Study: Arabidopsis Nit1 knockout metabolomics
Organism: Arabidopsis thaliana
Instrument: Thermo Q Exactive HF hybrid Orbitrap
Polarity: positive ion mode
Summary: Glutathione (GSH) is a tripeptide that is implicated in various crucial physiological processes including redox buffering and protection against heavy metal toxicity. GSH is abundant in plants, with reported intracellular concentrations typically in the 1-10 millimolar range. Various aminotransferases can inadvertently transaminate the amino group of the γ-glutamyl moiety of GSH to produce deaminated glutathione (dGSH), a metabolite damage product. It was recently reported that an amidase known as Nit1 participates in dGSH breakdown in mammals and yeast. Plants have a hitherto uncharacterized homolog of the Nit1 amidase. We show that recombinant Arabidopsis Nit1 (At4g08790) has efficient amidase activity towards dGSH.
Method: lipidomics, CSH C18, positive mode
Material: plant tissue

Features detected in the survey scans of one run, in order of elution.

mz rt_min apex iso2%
149.0234 0.18 2.5e6 -
214.0801 0.19 8.8e5 -
214.0992 0.25 9.0e5 -
202.1260 0.37 4.5e6 -
149.0234 0.37 3.1e6 -
400.1457 0.37 2.2e6 -
436.1433 0.37 1.2e6 -
212.0587 0.38 4.7e6 -
237.0691 0.38 3.6e6 -
236.1676 0.38 2.0e6 -
511.1446 0.38 1.4e6 -
496.1052 0.38 1.2e6 -
449.1078 0.38 8.2e5 -
372.1140 0.38 6.8e5 -
625.1764 0.39 4.6e6 -
332.1339 0.39 4.0e6 -
180.0866 0.39 3.9e6 -
433.1128 0.39 3.2e6 -
198.0970 0.39 3.0e6 -
175.1077 0.39 2.7e6 -
194.0848 0.39 2.3e6 -
299.1161 0.39 2.3e6 -
275.0761 0.39 2.0e6 -
236.1137 0.39 2.0e6 -
398.1669 0.39 1.8e6 -
283.1322 0.39 1.8e6 -
158.0812 0.39 1.6e6 -
163.0754 0.39 1.5e6 -
213.0904 0.39 1.5e6 -
373.1280 0.39 1.3e6 -
355.1026 0.39 1.3e6 -
145.0496 0.39 1.3e6 -
287.0551 0.39 1.1e6 -
617.1503 0.39 1.1e6 -
570.2187 0.39 1.1e6 -
282.1547 0.39 1.0e6 -
370.1218 0.39 1.0e6 -
124.0393 0.39 9.6e5 -
250.0147 0.39 8.5e5 -
268.1038 0.39 8.3e5 -
152.0568 0.39 7.4e5 -
256.1391 0.39 6.3e5 -
127.0390 0.39 6.2e5 -
387.1287 0.39 6.1e5 -
779.1797 0.39 6.1e5 -
162.0756 0.39 5.8e5 -
503.1917 0.39 5.7e5 -
161.0920 0.39 5.5e5 -
286.0921 0.39 5.4e5 -
239.1126 0.39 5.2e5 -
517.0349 0.39 5.0e5 -
343.1177 0.39 4.7e5 -
441.1369 0.39 5.1e6 -
277.0686 0.39 4.9e6 -
409.1106 0.39 4.4e6 -
360.1653 0.39 4.3e6 -
808.3027 0.39 4.0e6 9
203.0526 0.39 3.2e6 -
591.1478 0.39 3.1e6 -
813.2579 0.39 3.1e6 -
136.0791 0.39 3.0e6 -
303.0842 0.39 3.0e6 -
392.0744 0.39 2.4e6 -
535.1813 0.39 2.2e6 -
390.1759 0.39 2.2e6 -
649.1172 0.39 2.0e6 -
297.0583 0.39 1.9e6 -
379.0427 0.39 1.9e6 -
136.0618 0.39 1.9e6 -
663.1322 0.39 1.8e6 -
319.0790 0.39 1.6e6 -
337.0893 0.39 1.6e6 -
365.1208 0.39 1.5e6 -
302.1349 0.39 1.5e6 -
193.0860 0.39 1.4e6 -
329.0632 0.39 1.3e6 -
540.2444 0.39 1.2e6 -
263.0165 0.39 1.2e6 -
538.2285 0.39 1.1e6 -
193.1259 0.39 1.1e6 -
158.0925 0.39 1.0e6 -
146.0925 0.39 1.0e6 -
193.0498 0.39 9.7e5 -
275.0531 0.39 9.4e5 -
437.0780 0.39 8.5e5 -
618.1295 0.39 8.1e5 -
621.1567 0.39 7.7e5 -
365.0661 0.39 6.6e5 -
371.0742 0.39 6.6e5 -
487.1925 0.39 6.5e5 -
799.2207 0.39 6.4e5 -
364.1239 0.39 6.0e5 -
345.0587 0.39 5.9e5 -
339.0482 0.39 5.6e5 -
160.0968 0.39 5.6e5 -
325.1133 0.39 5.5e5 -
573.1368 0.39 4.7e5 -
240.8663 0.40 3.3e6 -
143.0816 0.40 2.8e6 -
299.0529 0.40 2.5e6 -
